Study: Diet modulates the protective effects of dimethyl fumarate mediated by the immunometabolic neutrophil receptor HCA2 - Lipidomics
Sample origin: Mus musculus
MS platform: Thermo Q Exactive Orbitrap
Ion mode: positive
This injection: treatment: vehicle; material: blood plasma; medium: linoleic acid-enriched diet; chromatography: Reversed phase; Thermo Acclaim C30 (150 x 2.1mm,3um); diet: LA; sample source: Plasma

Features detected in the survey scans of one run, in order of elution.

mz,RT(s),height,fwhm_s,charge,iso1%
2394.283,650,5.3e6,11,1,54
2010.963,650,4.5e6,17,2,164
2394.779,650,4.5e6,11,-,-
2403.262,650,4.3e6,14,2,208
1613.152,650,4.2e6,14,1,86
2010.467,650,4.0e6,14,1,184
1214.890,650,3.5e6,14,-,-
1578.143,650,2.6e6,14,-,-
2427.763,653,1.3e7,14,1,100
2441.776,653,1.2e7,14,1,50
2441.274,653,1.1e7,14,-,-
2429.269,653,1.0e7,14,1,98
1631.682,653,9.4e6,14,1,59
2453.270,653,8.8e6,14,-,-
2023.471,653,7.8e6,14,1,96
2022.966,653,6.7e6,14,1,110
2048.979,653,5.7e6,14,-,-
1620.683,653,5.5e6,14,-,-
1606.678,653,5.5e6,14,2,106
1608.192,653,5.4e6,14,1,62
2035.467,653,5.2e6,14,2,165
2443.264,653,3.3e6,14,-,-
1608.686,653,2.6e6,18,2,130
2433.787,653,2.6e6,18,-,-
1212.876,653,2.4e6,14,-,-
2027.976,653,2.1e6,33,-,-
2436.756,653,1.9e6,14,-,-
2423.763,653,1.9e6,18,-,-
768.550,653,1.8e6,17,-,-
820.619,657,1.1e7,18,1,47
1618.675,657,5.0e6,14,2,294
1617.168,657,2.7e6,14,2,141
1605.669,657,2.5e6,14,-,-
796.619,660,1.3e7,17,1,49
718.536,660,5.6e6,19,1,37
748.587,660,4.9e6,17,-,-
577.517,664,3.0e6,19,-,-
1994.448,664,1.3e6,34,-,-
2752.084,667,1.0e7,13,1,101
1964.994,667,9.8e6,13,2,252
1571.981,667,9.3e6,13,1,100
2462.765,667,8.0e6,20,1,60
2460.764,667,6.7e6,13,-,-
1504.124,667,5.8e6,16,1,106
2361.800,667,5.7e6,13,-,-
787.484,667,4.6e6,19,-,-
393.043,667,4.4e6,13,2,50
2017.968,667,4.3e6,16,-,-
393.294,667,3.9e6,13,-,-
2017.470,667,3.6e6,23,-,-
2409.785,667,2.7e6,29,2,159
786.019,667,2.6e6,23,3,116
269.847,667,1.8e6,13,-,-
269.918,667,1.7e6,13,-,-
2751.586,669,1.0e7,13,1,88
786.720,669,9.5e6,19,-,-
1572.408,669,8.5e6,13,1,106
1572.366,669,7.1e6,13,-,-
2763.579,669,6.3e6,13,1,55
2763.083,669,5.7e6,13,1,100
787.665,673,1.3e7,16,-,-
2369.274,673,1.0e7,16,2,185
2393.275,673,6.9e6,13,-,-
2774.075,673,5.4e6,16,-,-
1531.146,673,3.4e6,13,-,-
2775.575,673,2.7e6,13,-,-
2377.756,673,2.2e6,17,-,-
1583.185,677,8.6e6,26,2,183
1986.969,677,8.2e6,13,2,226
2393.773,677,7.3e6,16,-,-
1190.391,677,6.8e6,19,2,155
2367.759,677,4.7e6,10,1,106
1586.194,677,4.5e6,20,-,-
797.589,677,3.2e6,66,2,125
1606.681,677,1.4e6,20,2,299
1594.676,679,1.3e7,17,1,80
2372.770,679,5.7e6,19,-,-
1560.195,679,5.6e6,23,1,99
1979.978,679,4.1e6,23,-,-
819.603,679,3.1e6,13,-,-
1574.663,679,2.4e6,13,1,65
1975.469,679,2.2e6,20,2,380
1593.160,679,1.6e6,17,-,-
2386.757,679,1.5e6,19,-,-
2391.762,679,1.5e6,13,2,164
2002.471,679,1.5e6,13,-,-
2020.963,679,1.3e6,13,2,147
2414.747,679,1.3e6,13,-,-
1201.381,683,8.3e6,20,2,171
882.605,683,7.1e6,17,1,53
1576.124,683,5.7e6,13,1,116
1651.172,683,5.6e6,13,1,105
1468.890,683,3.0e6,14,1,81
865.583,683,2.8e6,14,-,-
1586.657,683,2.8e6,13,-,-
1673.153,683,2.7e6,14,1,82
790.532,683,2.5e6,17,-,-
1528.135,683,1.4e6,13,-,-
1581.674,683,1.3e6,17,-,-
824.558,686,4.2e6,20,1,43
